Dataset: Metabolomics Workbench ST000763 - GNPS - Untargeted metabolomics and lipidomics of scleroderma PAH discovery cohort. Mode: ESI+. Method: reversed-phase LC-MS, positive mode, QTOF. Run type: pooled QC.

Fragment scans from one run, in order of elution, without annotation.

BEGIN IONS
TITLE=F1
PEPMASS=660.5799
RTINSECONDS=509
88.1125 113
165.0889 62
191.1753 38
264.2595 45
289.2775 35
360.1919 65
369.3508 40
370.3544 79
398.2367 41
427.3686 57
429.3719 999
430.3608 100
430.3830 156
445.3638 440
624.5944 51
625.4377 51
642.6057 78
642.6283 35
END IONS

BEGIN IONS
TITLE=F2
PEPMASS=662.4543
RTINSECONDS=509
88.1161 24
147.1101 16
149.1334 20
161.1288 35
175.1473 15
217.1970 15
219.2016 20
243.2077 8
247.2455 22
257.2253 8
259.2484 8
263.2773 8
294.1121 84
294.1286 18
316.3299 12
369.3553 302
407.2082 7
429.3756 69
430.3704 18
430.4026 14
431.3743 16
445.3714 90
463.2524 11
644.5861 13
644.6402 126
645.4923 17
645.6688 35
662.4562 999
END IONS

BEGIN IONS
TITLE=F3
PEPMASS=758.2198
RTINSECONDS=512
147.0658 13
184.0746 23
207.0319 12
221.0848 28
266.9983 6
281.0534 145
295.1042 9
326.9682 11
341.0183 70
355.0719 52
415.0360 45
429.0894 80
475.0001 6
503.1077 128
758.2227 999
END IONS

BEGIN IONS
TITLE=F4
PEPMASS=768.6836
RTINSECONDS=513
88.1123 161
184.0723 23
282.2787 75
308.2951 17
309.2969 5
363.2898 9
369.3611 10
389.3068 63
467.3597 6
495.3750 7
495.4012 5
579.5468 26
627.5309 37
627.5615 26
686.6102 8
708.5632 18
733.6393 8
768.6837 999
END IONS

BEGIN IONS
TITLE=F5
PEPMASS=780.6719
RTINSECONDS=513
102.1274 28
132.1364 19
146.9847 14
184.0700 26
222.0547 24
223.0450 69
237.0376 15
239.0431 12
369.3559 22
473.3332 17
474.3163 13
474.3378 25
475.3272 31
481.3351 17
481.3789 38
481.3983 20
493.3814 43
507.4091 119
591.4940 14
597.4635 33
597.4837 75
605.5602 14
627.5330 14
715.5862 21
721.4525 13
721.4814 34
721.5088 49
727.6497 16
744.4559 31
745.6221 303
745.6623 59
762.6672 48
763.5931 16
763.6419 50
763.6603 31
780.6637 999
END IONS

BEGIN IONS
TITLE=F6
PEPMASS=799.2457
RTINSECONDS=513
59.0629 72
113.1388 6
149.0238 58
150.0273 13
167.0336 25
184.0780 25
261.1495 9
280.1659 18
391.2855 174
392.2878 203
736.1359 19
799.2446 999
END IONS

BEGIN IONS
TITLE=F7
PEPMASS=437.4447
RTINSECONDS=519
88.1140 999
102.1288 32
103.1333 24
149.0162 54
149.0273 85
150.0341 30
282.1891 41
350.2117 68
350.3417 83
354.1723 121
377.2494 47
391.2928 48
392.2816 381
420.3202 49
437.4442 725
END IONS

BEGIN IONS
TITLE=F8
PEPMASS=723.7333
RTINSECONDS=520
88.1133 358
147.1172 8
161.1327 7
250.2518 10
264.2698 26
282.2784 11
301.2155 11
319.2284 8
320.2260 8
369.3513 197
370.3546 239
600.6071 15
618.6157 188
624.6342 10
636.5383 9
636.6260 88
670.5630 10
688.5748 31
706.5849 19
723.7318 999
END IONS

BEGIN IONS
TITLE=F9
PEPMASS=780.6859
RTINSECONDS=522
100.1136 17
101.1114 6
102.1286 198
351.1877 5
369.3599 6
575.4894 6
597.4807 5
721.4756 10
745.6215 49
763.6279 10
780.6816 999
END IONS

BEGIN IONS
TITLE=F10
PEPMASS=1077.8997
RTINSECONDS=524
88.1124 107
282.2761 32
413.2628 206
611.5452 47
685.6141 85
686.4292 28
686.5864 94
686.6232 28
686.6439 195
687.5554 999
687.6143 60
687.6437 305
692.4977 38
796.6132 51
907.7619 43
989.7715 34
990.7908 264
1015.6953 23
1017.6596 92
1017.6871 80
1017.7236 80
1017.8150 46
1019.7521 23
1060.8052 55
END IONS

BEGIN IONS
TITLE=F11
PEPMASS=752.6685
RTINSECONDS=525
74.0984 32
88.1138 136
89.1171 11
102.1284 32
132.1362 6
361.2785 14
392.2956 12
453.3348 6
493.4196 5
521.4529 35
549.4855 81
611.5344 6
632.6369 7
637.5255 10
651.6624 10
670.6592 7
701.5463 11
717.5847 21
717.6216 5
717.6535 11
735.5037 5
735.6117 11
750.2029 7
752.6621 999
END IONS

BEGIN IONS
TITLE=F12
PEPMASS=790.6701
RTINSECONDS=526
88.1132 109
184.0714 29
369.3468 5
430.3792 6
573.5225 14
601.5394 7
605.5527 195
647.5643 25
705.4799 18
705.5599 13
705.5828 9
705.6607 27
727.5151 7
730.4436 5
755.7064 13
772.5284 16
772.8051 6
773.7018 17
788.0652 11
790.6599 999
END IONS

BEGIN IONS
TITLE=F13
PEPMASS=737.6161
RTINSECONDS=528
59.0637 34
88.1135 607
264.2701 39
278.2842 28
354.3809 19
419.3298 17
431.2801 31
432.2842 33
579.5396 60
614.6197 43
620.6035 15
620.6351 84
632.6313 384
638.6189 22
638.6501 148
650.6392 155
652.5730 14
677.4792 15
702.5755 90
720.5788 21
737.6098 999
END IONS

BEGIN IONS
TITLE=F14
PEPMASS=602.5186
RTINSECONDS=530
88.1131 466
212.1219 10
212.1410 22
252.2712 36
525.2349 13
567.5736 16
585.5596 38
602.5195 999
END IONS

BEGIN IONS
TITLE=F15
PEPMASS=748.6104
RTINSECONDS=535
88.1135 34
99.0889 8
102.1278 20
184.0714 11
358.2003 7
369.3561 55
385.2753 8
385.2986 5
425.3679 8
432.3532 84
477.3701 6
492.3745 13
616.1621 11
629.5353 5
649.4460 15
650.5337 17
670.5786 5
700.5809 5
713.5811 9
713.6301 10
730.5946 11
730.7170 6
731.5934 9
731.6519 21
748.6170 999
END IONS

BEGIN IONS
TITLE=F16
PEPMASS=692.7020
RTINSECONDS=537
59.0627 113
88.1164 8
102.1312 5
233.2177 10
264.2709 6
266.2870 19
307.2633 15
339.2690 6
339.2908 37
368.3916 23
369.3553 10
393.3395 35
577.5182 113
601.5316 17
619.5525 13
633.1552 13
634.6373 28
634.6656 13
657.5745 70
674.6213 51
674.6635 11
675.5135 13
675.5905 13
675.6419 13
675.6665 18
675.7134 18
692.7010 999
END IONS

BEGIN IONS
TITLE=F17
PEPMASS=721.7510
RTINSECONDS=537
88.1135 292
161.1354 6
266.2830 16
318.2200 8
336.2231 7
340.2855 8
369.3536 81
370.3549 98
397.2755 11
423.3754 11
451.2171 9
580.5424 13
616.6361 17
634.6543 107
686.5707 13
704.5690 24
704.7395 11
721.7530 999
END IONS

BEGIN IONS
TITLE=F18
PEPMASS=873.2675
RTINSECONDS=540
59.0629 37
184.0734 15
451.2073 8
573.4590 5
614.4897 5
703.5397 8
786.6082 158
791.5947 8
810.0539 8
855.6603 6
855.7178 20
856.7010 20
856.7297 11
873.2648 999
END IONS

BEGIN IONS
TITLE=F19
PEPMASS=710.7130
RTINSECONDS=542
59.0636 57
88.1130 19
89.1162 16
264.2627 9
265.2651 12
282.2791 44
369.3536 17
381.3272 7
411.3249 8
411.3939 15
429.3611 9
439.3776 27
465.4003 15
467.4081 23
493.4259 90
521.4312 11
521.4538 7
595.5093 12
622.6616 7
647.6351 47
647.6541 12
651.1568 45
652.6617 24
669.2256 7
675.5983 32
692.6654 13
710.7079 999
END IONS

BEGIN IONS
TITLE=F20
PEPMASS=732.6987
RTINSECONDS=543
88.1130 151
102.1324 5
184.0741 14
264.2734 14
296.3037 11
328.2403 10
369.3534 16
370.3545 22
371.3636 20
383.3386 12
435.3661 7
463.3838 8
547.3431 8
628.6452 11
646.6423 32
646.6649 11
664.6636 9
672.6329 5
674.6288 13
674.6739 8
697.5922 16
697.6743 28
715.5933 12
730.2998 6
732.6967 999
END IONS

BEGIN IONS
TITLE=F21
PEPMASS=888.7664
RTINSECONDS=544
571.4708 36
573.4863 52
575.5022 86
577.5174 32
589.4812 26
590.4852 24
591.4907 43
597.4863 129
601.5112 29
615.4910 22
835.7090 40
853.7253 999
871.7281 37
888.7579 798
END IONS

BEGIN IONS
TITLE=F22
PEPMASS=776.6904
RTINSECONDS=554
88.1127 135
97.0766 26
102.0920 30
118.0856 36
118.9720 28
184.0673 20
360.3527 76
432.3541 38
478.4064 36
505.4097 37
553.5034 51
574.4753 47
574.4995 53
575.4984 165
577.5080 130
577.5300 57
609.5372 21
640.6308 999
658.6310 97
675.6656 406
680.6111 38
716.4583 42
716.5641 37
716.5918 30
741.7258 27
741.7524 35
758.5680 48
758.5881 32
758.6193 144
759.6130 44
759.7305 218
END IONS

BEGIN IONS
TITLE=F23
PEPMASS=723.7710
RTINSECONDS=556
59.0630 82
88.1136 272
264.2607 7
268.3026 10
340.2915 11
424.3859 8
450.3708 8
607.3884 10
608.5614 9
618.6671 26
636.6661 117
660.6841 15
663.4397 7
664.6480 6
665.6399 9
688.6425 19
706.6243 9
706.6806 6
721.3273 10
721.3720 7
723.7670 999
END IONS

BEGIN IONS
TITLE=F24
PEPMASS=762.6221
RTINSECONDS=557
261.2210 56
263.2384 35
313.2733 25
337.2738 35
463.3772 577
465.3937 999
467.4109 417
489.3942 366
491.4114 341
493.4189 42
517.4246 404
519.4420 126
521.4577 40
545.4574 440
547.4724 257
573.4847 285
575.5032 335
578.5270 26
601.5190 538
680.6191 188
727.6229 78
745.6349 264
END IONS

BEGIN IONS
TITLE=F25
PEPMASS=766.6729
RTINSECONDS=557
88.1134 142
89.1162 9
102.1282 38
184.0742 14
191.1092 6
355.0695 11
371.1081 7
429.0967 8
465.3831 5
493.4144 8
578.5234 11
619.1616 5
661.6539 26
661.6804 10
665.5853 5
679.6567 13
679.6812 12
681.5941 12
681.6264 138
707.5025 12
722.6292 5
749.5284 6
749.6088 32
764.2360 10
766.6712 999
END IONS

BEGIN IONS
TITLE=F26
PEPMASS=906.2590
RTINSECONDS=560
207.0325 9
221.0843 28
267.0010 5
281.0493 36
295.1015 11
341.0180 36
355.0700 112
400.9856 6
415.0390 8
429.0879 170
503.1043 16
577.1262 8
651.1475 7
889.2253 9
906.2594 999
END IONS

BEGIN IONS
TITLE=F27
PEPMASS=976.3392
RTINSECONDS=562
88.1130 274
339.2826 17
429.3708 19
657.4761 16
677.4652 16
806.5310 26
821.4642 44
832.5612 18
891.6852 37
891.7202 37
894.7280 124
911.4811 188
916.4184 74
916.5196 84
916.6542 28
923.5126 28
958.6995 29
976.3333 999
END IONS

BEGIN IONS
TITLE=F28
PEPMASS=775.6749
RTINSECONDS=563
88.1135 109
89.1152 8
184.0741 12
262.2521 5
445.1928 20
493.4679 8
519.4899 19
521.5070 9
535.4668 8
536.4847 6
574.4772 7
592.5432 10
616.1711 11
690.5818 11
690.6125 5
715.4570 105
715.5391 9
717.6025 7
757.5446 11
757.6993 12
757.7411 15
758.6046 12
775.6735 999
END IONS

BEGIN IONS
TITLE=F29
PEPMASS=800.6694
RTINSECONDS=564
264.2689 154
502.4978 139
599.4972 44
718.5968 56
782.7330 999
800.6732 398
END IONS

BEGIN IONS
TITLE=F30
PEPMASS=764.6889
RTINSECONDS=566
88.1136 14
102.1282 161
369.3580 9
465.3927 19
467.4101 18
491.4015 21
493.4261 93
495.4490 7
497.4484 7
505.4340 6
519.4362 25
521.4529 23
523.4716 6
546.4489 7
547.4741 54
550.4941 8
551.4978 10
575.5116 13
576.5018 11
578.5133 10
579.5312 89
616.1740 8
617.1729 54
618.1833 16
702.5950 9
729.6207 5
747.6336 14
762.1450 11
764.6804 999
END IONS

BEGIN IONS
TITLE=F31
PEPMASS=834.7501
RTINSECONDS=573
88.1135 181
521.4543 25
523.4725 26
547.4709 39
549.4863 105
561.4478 12
575.5020 239
577.5189 81
603.5338 102
817.6883 30
834.7446 999
END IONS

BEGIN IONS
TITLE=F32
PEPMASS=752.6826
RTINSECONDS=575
88.1139 63
361.2701 6
453.3930 104
465.3926 15
467.4076 40
479.4075 132
481.4253 68
493.4254 99
495.4373 11
507.4384 95
509.4559 28
521.4516 26
521.4748 7
535.4689 123
537.4908 13
549.4869 49
563.5024 53
577.5198 82
591.5316 6
735.6442 11
750.2678 5
752.6796 999
END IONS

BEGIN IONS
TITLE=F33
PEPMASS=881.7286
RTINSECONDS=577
59.0628 13
575.5021 11
576.5073 21
579.5334 7
594.5179 6
597.4790 9
603.4957 11
774.5956 6
795.6263 7
796.6432 213
821.5894 16
821.6301 10
821.6650 26
823.6622 41
864.7112 9
871.6670 7
871.7062 7
878.9050 7
881.7162 999
END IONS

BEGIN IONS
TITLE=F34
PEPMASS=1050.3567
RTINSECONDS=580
88.1132 282
184.0730 283
768.6473 13
769.6748 20
795.6408 69
795.6692 29
796.6808 27
821.6504 52
821.6838 20
822.6546 121
822.6884 7
847.6797 41
883.4772 7
937.4962 51
937.5632 65
967.5989 59
968.7681 15
988.6218 7
990.3488 22
990.5176 22
990.5421 7
990.5909 37
990.7419 30
997.6510 22
999.8114 75
1006.5354 15
1015.8087 23
1015.8423 33
1033.6562 46
1050.3518 999
END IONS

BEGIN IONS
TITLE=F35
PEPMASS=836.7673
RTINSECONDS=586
88.1139 354
523.4747 8
532.7422 13
533.7508 8
549.4868 103
551.5026 17
563.4633 10
575.5026 13
577.5184 282
605.5511 17
612.8852 7
819.7136 10
834.0884 11
836.7610 999
END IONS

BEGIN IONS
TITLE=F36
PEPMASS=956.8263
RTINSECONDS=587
88.1133 70
184.0726 27
337.2725 20
597.4893 35
609.5030 22
610.4847 43
611.5004 123
623.5004 116
635.4996 79
637.5122 34
647.4873 46
647.5235 21
657.5443 63
659.4838 23
659.5118 33
797.6633 46
798.6606 97
871.6343 32
871.6860 32
871.7059 41
871.7458 59
873.7098 24
874.7021 999
898.6993 221
924.7849 22
938.8678 22
939.7039 33
939.7543 81
947.6946 39
END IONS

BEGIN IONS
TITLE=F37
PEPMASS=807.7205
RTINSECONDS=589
59.0629 47
184.0724 17
263.2461 5
505.4157 7
507.4333 13
509.4625 11
511.4635 8
524.5248 6
534.4526 16
536.4387 6
541.5462 6
547.4647 8
548.4615 11
549.4933 17
549.5347 6
551.4769 8
553.4541 8
563.4936 8
576.5127 29
577.4997 15
578.5055 14
578.5310 12
606.5363 26
748.5844 7
772.6387 16
772.6784 12
772.8003 7
789.7300 20
789.7808 7
797.6189 7
797.6564 53
807.7100 999
END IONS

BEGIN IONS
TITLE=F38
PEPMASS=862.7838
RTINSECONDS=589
88.1136 296
547.4729 9
549.4884 70
551.5006 8
563.4658 11
575.5027 271
577.5170 143
589.4811 17
603.5322 123
845.7197 34
862.7739 999
END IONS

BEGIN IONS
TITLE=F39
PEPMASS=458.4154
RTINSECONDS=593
88.1140 999
102.1342 38
133.0826 29
256.1324 20
315.1832 44
398.3032 112
441.3275 158
END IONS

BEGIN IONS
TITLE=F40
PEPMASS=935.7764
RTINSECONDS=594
59.0634 38
850.6938 633
874.6879 13
875.7131 16
935.7731 999
END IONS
